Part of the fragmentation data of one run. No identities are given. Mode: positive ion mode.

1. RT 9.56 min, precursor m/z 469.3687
mz 469.3745 intensity 100
mz 453.4194 intensity 11
mz 452.9180 intensity 16
mz 432.1275 intensity 7
mz 353.7957 intensity 5
mz 336.9223 intensity 7
mz 336.2284 intensity 12
mz 288.8730 intensity 8
mz 287.1723 intensity 6
mz 285.8134 intensity 10
mz 264.9440 intensity 11
mz 240.9597 intensity 12
mz 228.8605 intensity 9
mz 164.1495 intensity 2

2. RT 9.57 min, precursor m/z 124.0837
mz 124.0854 intensity 100
mz 107.0584 intensity 1
mz 83.0615 intensity 1

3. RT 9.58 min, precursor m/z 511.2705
mz 509.3317 intensity 5
mz 470.3848 intensity 6
mz 462.8573 intensity 5
mz 342.7679 intensity 4
mz 266.8517 intensity 5
mz 229.1135 intensity 4
mz 224.8834 intensity 5
mz 187.0654 intensity 5
mz 160.9459 intensity 20
mz 142.9373 intensity 100

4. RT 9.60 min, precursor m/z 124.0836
mz 124.0861 intensity 100
mz 97.0786 intensity 1

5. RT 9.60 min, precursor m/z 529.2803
mz 527.3479 intensity 7
mz 527.2394 intensity 10
mz 526.2849 intensity 9
mz 525.2877 intensity 7
mz 520.5712 intensity 6
mz 513.3000 intensity 11
mz 512.2791 intensity 32
mz 511.5685 intensity 7
mz 511.2814 intensity 51
mz 485.3106 intensity 5
mz 469.3224 intensity 6
mz 419.2447 intensity 5
mz 310.0641 intensity 9
mz 294.9324 intensity 6
mz 276.0865 intensity 7
mz 227.9549 intensity 5
mz 190.8733 intensity 5
mz 188.9111 intensity 7
mz 185.9846 intensity 7
mz 160.9484 intensity 31
mz 158.9591 intensity 14
mz 142.9396 intensity 100
mz 90.9876 intensity 8

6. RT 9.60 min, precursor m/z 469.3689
mz 430.8107 intensity 77
mz 423.3206 intensity 96
mz 343.8236 intensity 79
mz 324.8694 intensity 47
mz 302.0031 intensity 63
mz 287.1655 intensity 74
mz 255.2191 intensity 53
mz 247.0219 intensity 100
mz 216.9266 intensity 58
mz 175.1288 intensity 86
mz 158.9607 intensity 81

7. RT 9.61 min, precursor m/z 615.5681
mz 613.4836 intensity 100
mz 613.4354 intensity 76
mz 612.5114 intensity 21
mz 612.4158 intensity 50
mz 582.2791 intensity 50
mz 577.5277 intensity 79
mz 575.0310 intensity 44
mz 573.9695 intensity 48
mz 566.7874 intensity 32
mz 547.4717 intensity 50
mz 545.0098 intensity 43
mz 523.0699 intensity 36
mz 496.8404 intensity 12
mz 479.2614 intensity 53
mz 378.9603 intensity 58
mz 362.9888 intensity 34
mz 310.3004 intensity 40
mz 294.2195 intensity 41
mz 283.2547 intensity 93
mz 263.2510 intensity 50
mz 262.8243 intensity 15
mz 240.8284 intensity 49
mz 218.9120 intensity 60
mz 162.9129 intensity 49
mz 137.8605 intensity 15
mz 132.9865 intensity 46
mz 126.0986 intensity 11
mz 126.0714 intensity 43

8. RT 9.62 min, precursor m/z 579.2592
mz 563.0051 intensity 5
mz 520.9946 intensity 6
mz 444.9943 intensity 5
mz 375.3431 intensity 7
mz 370.3642 intensity 6
mz 342.8605 intensity 7
mz 312.9055 intensity 6
mz 221.1988 intensity 7
mz 210.9267 intensity 17
mz 182.9320 intensity 6
mz 175.0379 intensity 5
mz 166.9224 intensity 8
mz 165.9220 intensity 8
mz 164.9195 intensity 100
mz 142.9341 intensity 7
mz 85.1146 intensity 6

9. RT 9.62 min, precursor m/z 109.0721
mz 109.0734 intensity 100
mz 108.0793 intensity 17

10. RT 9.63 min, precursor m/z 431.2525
mz 431.2534 intensity 100
mz 429.3630 intensity 32
mz 429.2866 intensity 33
mz 428.3208 intensity 25
mz 415.2561 intensity 33
mz 383.9965 intensity 13
mz 370.3157 intensity 22
mz 363.0051 intensity 19
mz 304.9783 intensity 21
mz 294.9406 intensity 22
mz 262.0187 intensity 38
mz 226.9890 intensity 19
mz 226.9446 intensity 25
mz 196.8599 intensity 18
mz 190.9012 intensity 41
mz 158.9629 intensity 25
mz 155.9634 intensity 17

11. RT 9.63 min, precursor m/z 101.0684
mz 101.0997 intensity 14
mz 101.0700 intensity 100
mz 100.5698 intensity 4
mz 100.0763 intensity 18

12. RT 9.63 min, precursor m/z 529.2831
mz 529.2839 intensity 24
mz 527.3961 intensity 10
mz 527.3219 intensity 14
mz 522.2987 intensity 10
mz 520.7092 intensity 10
mz 512.2971 intensity 35
mz 511.2819 intensity 85
mz 496.4596 intensity 18
mz 485.1013 intensity 9
mz 461.0609 intensity 9
mz 419.2609 intensity 17
mz 404.0431 intensity 14
mz 363.1438 intensity 12
mz 359.0046 intensity 14
mz 320.0463 intensity 9
mz 296.0717 intensity 17
mz 294.9278 intensity 10
mz 266.0599 intensity 11
mz 264.9290 intensity 13
mz 257.2656 intensity 20
mz 226.9518 intensity 9
mz 190.9464 intensity 12
mz 190.9018 intensity 10
mz 167.0496 intensity 15
mz 158.9601 intensity 12
mz 142.9385 intensity 100
mz 121.1015 intensity 13
mz 111.1150 intensity 14

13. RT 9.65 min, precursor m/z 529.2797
mz 527.4392 intensity 4
mz 527.2837 intensity 5
mz 513.2675 intensity 4
mz 512.2964 intensity 11
mz 511.2819 intensity 39
mz 511.2205 intensity 5
mz 461.1958 intensity 9
mz 455.2198 intensity 5
mz 324.9431 intensity 7
mz 304.8448 intensity 5
mz 226.9542 intensity 9
mz 160.9431 intensity 10
mz 158.9117 intensity 5
mz 142.9375 intensity 100
mz 122.9537 intensity 6

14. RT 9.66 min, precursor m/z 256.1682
mz 240.1499 intensity 23
mz 239.2823 intensity 7
mz 239.1506 intensity 100
mz 239.1044 intensity 6
mz 202.1171 intensity 6
mz 107.9647 intensity 7
mz 107.0840 intensity 8
mz 89.0604 intensity 22

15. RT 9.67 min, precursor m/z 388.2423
mz 372.2307 intensity 48
mz 371.2230 intensity 100
mz 343.2139 intensity 35
mz 328.2007 intensity 52
mz 292.8134 intensity 10
mz 239.1417 intensity 46
mz 184.8874 intensity 51
mz 133.0824 intensity 73

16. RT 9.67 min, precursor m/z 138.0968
mz 138.1033 intensity 100
mz 138.0798 intensity 44
mz 137.1044 intensity 26
mz 137.0817 intensity 34

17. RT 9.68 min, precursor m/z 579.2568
mz 577.4854 intensity 9
mz 545.4741 intensity 5
mz 511.3235 intensity 6
mz 511.2681 intensity 4
mz 414.1583 intensity 6
mz 376.9906 intensity 6
mz 365.9823 intensity 8
mz 342.8650 intensity 5
mz 281.2477 intensity 10
mz 280.2543 intensity 5
mz 279.0652 intensity 7
mz 226.2346 intensity 9
mz 210.9228 intensity 6
mz 194.0922 intensity 4
mz 182.9293 intensity 12
mz 165.9202 intensity 12
mz 165.1245 intensity 8
mz 164.9765 intensity 5
mz 164.9201 intensity 100
mz 142.9330 intensity 7
mz 136.9661 intensity 6
mz 101.0715 intensity 9
mz 90.9763 intensity 8

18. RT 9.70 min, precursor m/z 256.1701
mz 241.9143 intensity 7
mz 240.1515 intensity 16
mz 239.1488 intensity 100
mz 238.8781 intensity 8
mz 195.1178 intensity 10
mz 149.0891 intensity 16
mz 133.0854 intensity 17
mz 89.0551 intensity 11

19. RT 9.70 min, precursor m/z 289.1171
mz 251.1497 intensity 41
mz 246.1660 intensity 62
mz 208.0489 intensity 38
mz 207.1450 intensity 100
mz 158.9576 intensity 73

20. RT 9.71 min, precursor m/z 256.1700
mz 254.2492 intensity 12
mz 240.1496 intensity 27
mz 239.1865 intensity 16
mz 239.1472 intensity 100
mz 233.8989 intensity 7
mz 212.1131 intensity 8
mz 196.0256 intensity 8
mz 195.1248 intensity 15
mz 186.1243 intensity 9
mz 177.0874 intensity 10
mz 133.0857 intensity 23
mz 90.9788 intensity 11
mz 89.0572 intensity 11

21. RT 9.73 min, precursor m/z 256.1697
mz 254.2495 intensity 14
mz 240.1569 intensity 10
mz 239.1474 intensity 100
mz 214.1330 intensity 4
mz 197.0364 intensity 5
mz 195.1171 intensity 6
mz 171.1361 intensity 6
mz 89.0602 intensity 7

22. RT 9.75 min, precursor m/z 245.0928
mz 200.0759 intensity 87
mz 192.0652 intensity 100
mz 186.9922 intensity 99
mz 148.0877 intensity 61

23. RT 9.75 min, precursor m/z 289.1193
mz 231.1075 intensity 82
mz 209.1118 intensity 100
mz 156.9897 intensity 80
mz 148.1081 intensity 83

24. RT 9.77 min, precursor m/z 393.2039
mz 393.2036 intensity 100
mz 347.0461 intensity 16
mz 324.1490 intensity 27
mz 309.1271 intensity 26
mz 274.9643 intensity 19
mz 268.8641 intensity 8
mz 226.9536 intensity 48
mz 190.9037 intensity 21
mz 158.9638 intensity 29

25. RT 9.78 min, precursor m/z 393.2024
mz 370.9612 intensity 48
mz 317.2104 intensity 29
mz 260.8591 intensity 69
mz 254.9795 intensity 29
mz 238.9485 intensity 54
mz 226.9919 intensity 29
mz 226.9590 intensity 100
mz 203.1968 intensity 6
mz 165.9261 intensity 23
mz 158.9635 intensity 88
mz 90.9762 intensity 70

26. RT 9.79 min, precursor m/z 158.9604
mz 90.9748 intensity 100

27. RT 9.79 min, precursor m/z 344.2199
mz 344.2231 intensity 26
mz 328.2135 intensity 11
mz 327.2015 intensity 100
mz 302.9804 intensity 5
mz 297.1666 intensity 11
mz 294.8824 intensity 4
mz 283.1825 intensity 9
mz 278.8911 intensity 13
mz 276.0921 intensity 10
mz 263.1438 intensity 12
mz 221.1427 intensity 16
mz 216.9206 intensity 21
mz 206.8847 intensity 13
mz 193.0412 intensity 8
mz 177.1130 intensity 14
mz 148.9316 intensity 10
mz 107.9749 intensity 14

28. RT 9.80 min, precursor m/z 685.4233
mz 683.5106 intensity 84
mz 664.5171 intensity 77
mz 640.9513 intensity 60
mz 617.4266 intensity 83
mz 615.5355 intensity 58
mz 558.8880 intensity 55
mz 549.4472 intensity 58
mz 547.4162 intensity 78
mz 516.9702 intensity 69
mz 452.2181 intensity 59
mz 426.1351 intensity 63
mz 373.2042 intensity 84
mz 363.1775 intensity 60
mz 358.8263 intensity 88
mz 352.8964 intensity 79
mz 350.9887 intensity 78
mz 349.2880 intensity 81
mz 349.1637 intensity 60
mz 344.9252 intensity 55
mz 294.9342 intensity 74
mz 269.2401 intensity 58
mz 248.9798 intensity 98
mz 235.1496 intensity 87
mz 225.1607 intensity 86
mz 216.9155 intensity 67
mz 178.1105 intensity 73
mz 173.0759 intensity 63
mz 123.0470 intensity 100

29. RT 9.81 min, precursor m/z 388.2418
mz 371.2203 intensity 81
mz 347.2847 intensity 100
mz 218.9178 intensity 75

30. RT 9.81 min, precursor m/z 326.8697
mz 325.2580 intensity 15
mz 303.9173 intensity 13
mz 283.1891 intensity 19
mz 279.9093 intensity 10
mz 193.0112 intensity 15
mz 190.9641 intensity 20
mz 190.8955 intensity 10
mz 189.0248 intensity 13
mz 176.9782 intensity 25
mz 174.1021 intensity 16
mz 158.9612 intensity 100
mz 133.9835 intensity 12
mz 90.9740 intensity 51

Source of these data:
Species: Homo sapiens
Instrument: maXis
Material: facial skin swab
Method: C18 reverse phase, ESI positive, maXis
Extract: ethanol-water 1:1
Clinical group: healthy
Dataset: Shiseido skin samples
Tags: skin, beauty products
